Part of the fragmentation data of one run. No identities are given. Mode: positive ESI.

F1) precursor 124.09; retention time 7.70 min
mz[101.95]=32 mz[116.87]=36 mz[119.97]=36 mz[124.04]=49 mz[124.09]=999

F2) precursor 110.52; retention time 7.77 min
mz[79.01]=62 mz[86.51]=67 mz[87.01]=52 mz[88.01]=82 mz[96.01]=120 mz[97.01]=460 mz[97.51]=55 mz[98.01]=70 mz[98.52]=75 mz[99.52]=232 mz[100.02]=102 mz[100.52]=77 mz[104.51]=52 mz[106.02]=297 mz[107.02]=67 mz[108.52]=999 mz[109.02]=82

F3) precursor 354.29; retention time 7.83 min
mz[81.07]=81 mz[90.98]=159 mz[123.12]=87 mz[131.09]=105 mz[137.14]=165 mz[139.11]=75 mz[141.14]=87 mz[154.06]=66 mz[155.18]=84 mz[184.07]=999 mz[185.08]=87 mz[216.92]=81 mz[221.51]=75 mz[234.18]=174 mz[239.24]=72 mz[284.28]=84 mz[284.31]=69 mz[310.36]=81 mz[331.30]=144 mz[332.30]=105 mz[344.30]=129 mz[354.31]=144

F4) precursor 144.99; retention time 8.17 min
mz[103.96]=62 mz[117.99]=106 mz[121.91]=62 mz[121.97]=999 mz[122.08]=109 mz[123.97]=66 mz[131.96]=109 mz[144.94]=50 mz[144.99]=406

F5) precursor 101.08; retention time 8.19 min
mz[99.01]=55 mz[101.08]=999

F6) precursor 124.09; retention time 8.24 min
mz[83.07]=19 mz[124.04]=23 mz[124.09]=999

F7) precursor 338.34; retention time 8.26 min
mz[83.09]=180 mz[100.08]=155 mz[111.12]=130 mz[128.11]=186 mz[156.14]=118 mz[177.16]=143 mz[181.16]=174 mz[184.08]=248 mz[184.17]=124 mz[212.25]=198 mz[233.23]=130 mz[254.23]=161 mz[268.96]=105 mz[294.09]=217 mz[303.30]=124 mz[338.11]=434 mz[338.34]=999

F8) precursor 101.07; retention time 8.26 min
mz[89.01]=92 mz[98.00]=72 mz[101.08]=999

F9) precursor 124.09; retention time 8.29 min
mz[83.06]=27 mz[84.06]=28 mz[87.61]=37 mz[94.60]=47 mz[107.06]=30 mz[119.42]=33 mz[123.97]=87 mz[124.04]=59 mz[124.09]=999

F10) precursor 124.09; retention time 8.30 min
mz[116.98]=31 mz[123.97]=39 mz[124.05]=24 mz[124.09]=999

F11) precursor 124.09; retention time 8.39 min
mz[83.06]=28 mz[118.95]=14 mz[123.96]=10 mz[124.06]=23 mz[124.09]=999

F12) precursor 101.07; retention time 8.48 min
mz[83.08]=65 mz[98.01]=145 mz[99.01]=125 mz[101.08]=999 mz[101.11]=67

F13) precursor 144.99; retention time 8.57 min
mz[86.07]=50 mz[109.95]=43 mz[117.99]=53 mz[119.97]=37 mz[121.95]=79 mz[121.97]=999 mz[122.97]=32 mz[131.97]=239 mz[133.96]=26 mz[144.94]=58 mz[144.99]=422 mz[145.11]=37

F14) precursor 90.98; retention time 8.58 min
mz[88.01]=999 mz[88.51]=171 mz[89.01]=120

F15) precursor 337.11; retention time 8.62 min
mz[123.12]=63 mz[135.97]=60 mz[237.22]=66 mz[238.26]=50 mz[242.87]=94 mz[291.03]=75 mz[318.01]=60 mz[335.17]=56 mz[337.08]=150 mz[337.11]=999 mz[337.17]=81 mz[337.32]=94

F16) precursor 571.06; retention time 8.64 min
mz[117.10]=171 mz[184.88]=115 mz[200.96]=95 mz[203.03]=95 mz[226.97]=95 mz[254.29]=108 mz[265.25]=102 mz[270.28]=270 mz[282.28]=329 mz[300.29]=122 mz[312.33]=99 mz[482.78]=95 mz[524.52]=92 mz[568.33]=118 mz[568.57]=703 mz[569.41]=89 mz[569.46]=102 mz[570.68]=131 mz[570.73]=776 mz[571.06]=999 mz[571.14]=115 mz[571.38]=522

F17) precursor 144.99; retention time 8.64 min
mz[85.04]=64 mz[99.98]=33 mz[121.97]=999 mz[123.96]=27 mz[131.96]=160 mz[144.99]=257

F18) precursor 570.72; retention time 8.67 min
mz[106.95]=77 mz[144.07]=84 mz[180.92]=80 mz[282.27]=84 mz[285.81]=75 mz[300.25]=96 mz[300.29]=131 mz[301.30]=148 mz[312.33]=106 mz[353.76]=68 mz[426.11]=70 mz[453.89]=66 mz[455.29]=68 mz[518.99]=66 mz[567.37]=75 mz[568.19]=66 mz[568.57]=725 mz[569.08]=80 mz[570.39]=77 mz[570.59]=96 mz[570.72]=999 mz[571.06]=633

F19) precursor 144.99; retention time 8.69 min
mz[102.11]=25 mz[103.95]=25 mz[116.98]=25 mz[117.98]=25 mz[118.70]=22 mz[121.97]=999 mz[122.97]=65 mz[123.92]=31 mz[123.97]=39 mz[131.96]=103 mz[132.97]=19 mz[139.98]=19 mz[144.99]=221

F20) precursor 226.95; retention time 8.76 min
mz[80.95]=94 mz[90.98]=999 mz[92.99]=68 mz[108.99]=71 mz[117.98]=81 mz[125.98]=61 mz[141.00]=61 mz[158.97]=265 mz[161.97]=133 mz[184.99]=100 mz[186.98]=65

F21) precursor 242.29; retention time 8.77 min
mz[85.11]=69 mz[124.10]=77 mz[130.97]=69 mz[168.07]=52 mz[184.89]=121 mz[184.98]=58 mz[242.29]=999

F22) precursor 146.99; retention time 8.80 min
mz[121.98]=34 mz[122.97]=52 mz[123.97]=999 mz[124.97]=50 mz[133.96]=84 mz[146.98]=254 mz[147.09]=64

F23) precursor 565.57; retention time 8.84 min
mz[158.97]=130 mz[184.89]=106 mz[185.06]=67 mz[226.96]=65 mz[227.08]=65 mz[281.30]=192 mz[281.80]=65 mz[282.24]=92 mz[282.28]=980 mz[283.29]=161 mz[299.31]=308 mz[300.31]=124 mz[301.85]=69 mz[309.33]=179 mz[310.31]=999 mz[311.32]=247 mz[327.34]=114 mz[328.34]=90 mz[422.97]=67 mz[472.73]=86 mz[565.34]=106 mz[565.57]=846

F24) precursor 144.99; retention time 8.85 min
mz[102.11]=17 mz[116.98]=24 mz[117.97]=25 mz[121.94]=20 mz[121.97]=999 mz[122.26]=18 mz[122.37]=20 mz[122.97]=39 mz[123.96]=17 mz[131.97]=140 mz[139.98]=18 mz[144.99]=264

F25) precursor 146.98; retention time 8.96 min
mz[80.95]=69 mz[100.12]=36 mz[104.05]=39 mz[121.98]=57 mz[122.97]=71 mz[123.69]=37 mz[123.97]=999 mz[126.03]=32 mz[131.97]=39 mz[133.96]=178 mz[135.98]=53 mz[146.98]=194

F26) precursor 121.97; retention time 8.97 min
mz[79.04]=120 mz[104.05]=76 mz[109.52]=58 mz[119.97]=69 mz[121.97]=999 mz[122.08]=103 mz[122.10]=55

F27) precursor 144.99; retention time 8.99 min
mz[103.96]=21 mz[112.08]=15 mz[121.32]=15 mz[121.94]=28 mz[121.97]=999 mz[122.97]=19 mz[123.97]=38 mz[131.94]=16 mz[131.97]=184 mz[134.98]=14 mz[144.99]=371 mz[145.08]=17 mz[145.10]=18

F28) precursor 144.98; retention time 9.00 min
mz[103.96]=16 mz[107.11]=19 mz[117.99]=12 mz[118.98]=17 mz[121.97]=999 mz[122.97]=13 mz[123.97]=55 mz[131.97]=100 mz[132.97]=13 mz[133.97]=16 mz[144.99]=266

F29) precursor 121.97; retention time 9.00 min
mz[83.06]=252 mz[93.05]=222 mz[121.97]=999 mz[122.07]=207 mz[122.10]=326

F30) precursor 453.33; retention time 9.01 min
mz[82.95]=44 mz[90.98]=74 mz[140.07]=47 mz[187.04]=340 mz[189.04]=46 mz[216.92]=51 mz[218.92]=97 mz[252.88]=78 mz[270.17]=46 mz[282.82]=46 mz[284.81]=116 mz[286.84]=49 mz[320.88]=55 mz[374.23]=46 mz[385.34]=63 mz[388.85]=51 mz[415.25]=72 mz[435.31]=46 mz[436.42]=49 mz[451.29]=74 mz[453.27]=74 mz[453.33]=999

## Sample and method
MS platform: impact
Sample: run type: blank; method: C18 reverse phase, ESI positive, Maxis Impact HD
Dataset: Malawi Legume Study
Tags: Stool, metabolomics
